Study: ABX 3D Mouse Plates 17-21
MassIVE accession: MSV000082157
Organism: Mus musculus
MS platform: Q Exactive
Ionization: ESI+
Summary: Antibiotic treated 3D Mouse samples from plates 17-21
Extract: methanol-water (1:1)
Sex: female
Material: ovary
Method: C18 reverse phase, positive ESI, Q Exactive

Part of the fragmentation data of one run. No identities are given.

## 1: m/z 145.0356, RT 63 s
72.9375  31; 84.9600  153; 90.9478  34; 97.0078  41; 98.0603  40; 118.0654  103; 118.9679  43; 121.9664  211; 122.0194  999; 126.9556  43

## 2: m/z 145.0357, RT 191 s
62.9296  60; 84.9600  121; 97.0078  69; 103.9556  39; 104.0088  30; 121.9664  336; 122.0195  999

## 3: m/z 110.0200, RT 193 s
67.0548  49; 69.9344  73; 77.9991  169; 81.0701  49; 87.0043  999; 88.0045  315; 96.0093  74; 97.0098  117; 105.0036  34

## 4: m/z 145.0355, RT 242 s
55.9350  43; 62.9296  81; 84.9600  107; 90.9480  37; 97.0079  54; 103.9559  38; 104.0089  35; 117.0701  30; 118.9678  46; 121.9663  531; 122.0194  999

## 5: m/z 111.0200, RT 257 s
69.9344  109; 70.9422  290; 70.9583  159; 77.9992  62; 87.0043  467; 88.0044  999; 88.9525  114; 88.9685  60; 89.0021  234; 97.0097  429; 98.0073  120

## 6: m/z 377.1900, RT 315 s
60.0886  41; 129.9079  50; 237.1101  121; 277.8059  51; 377.1931  999

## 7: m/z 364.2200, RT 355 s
57.9833  113; 69.0707  132; 79.0549  168; 93.0702  145; 124.0716  139; 221.8390  164; 232.2684  172; 273.0476  154; 282.2661  136; 364.2206  999

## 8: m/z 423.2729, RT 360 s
60.9940  37; 66.8951  34; 205.0600  54; 349.1468  153; 350.1489  57; 354.7837  42; 423.2724  999

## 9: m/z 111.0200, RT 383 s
70.9422  165; 70.9583  84; 77.9991  134; 78.9992  37; 87.0043  666; 88.0045  999; 88.9526  55; 89.0022  222; 96.0095  51; 97.0098  427; 98.0075  108

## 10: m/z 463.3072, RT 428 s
57.0706  63; 67.0549  65; 81.0339  65; 81.0703  94; 86.0969  107; 95.0858  74; 115.0759  101; 145.0871  71; 184.0741  112; 185.9474  62; 312.3499  69; 415.3518  77; 463.3015  999

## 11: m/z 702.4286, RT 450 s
86.0967  344; 125.0964  35; 146.9817  197; 184.0738  999; 185.0775  34; 519.3665  329; 643.3560  90

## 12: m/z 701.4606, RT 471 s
71.0860  49; 81.0703  46; 86.0966  210; 119.8338  34; 146.9823  177; 150.1930  35; 177.1608  32; 184.0738  999; 185.0784  39; 333.2044  59; 335.2205  79; 347.2256  36; 391.2461  39; 476.4922  37; 493.9029  50; 517.3853  75; 701.4612  131

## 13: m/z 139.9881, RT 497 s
57.9353  152; 98.9614  82; 116.9720  999; 139.9880  43

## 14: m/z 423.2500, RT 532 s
116.9720  238; 131.0005  235; 145.0162  207; 158.9956  373; 173.0112  551; 174.9903  612; 177.0061  442; 185.0113  192; 187.0272  254; 189.0058  692; 191.0213  205; 195.0678  191; 199.0267  170; 203.0219  256; 333.1317  202; 341.1995  461; 359.2101  999; 377.2208  583

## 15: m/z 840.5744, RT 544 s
71.0739  41; 82.0486  40; 86.0967  813; 95.0862  49; 146.9822  400; 154.0666  34; 184.0736  999; 513.2732  40; 657.5098  228; 803.2918  42

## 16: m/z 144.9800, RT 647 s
62.9296  151; 103.9557  112; 121.9663  999; 144.9825  32

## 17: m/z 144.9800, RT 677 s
62.9296  152; 103.9557  104; 121.9663  999; 144.9823  36
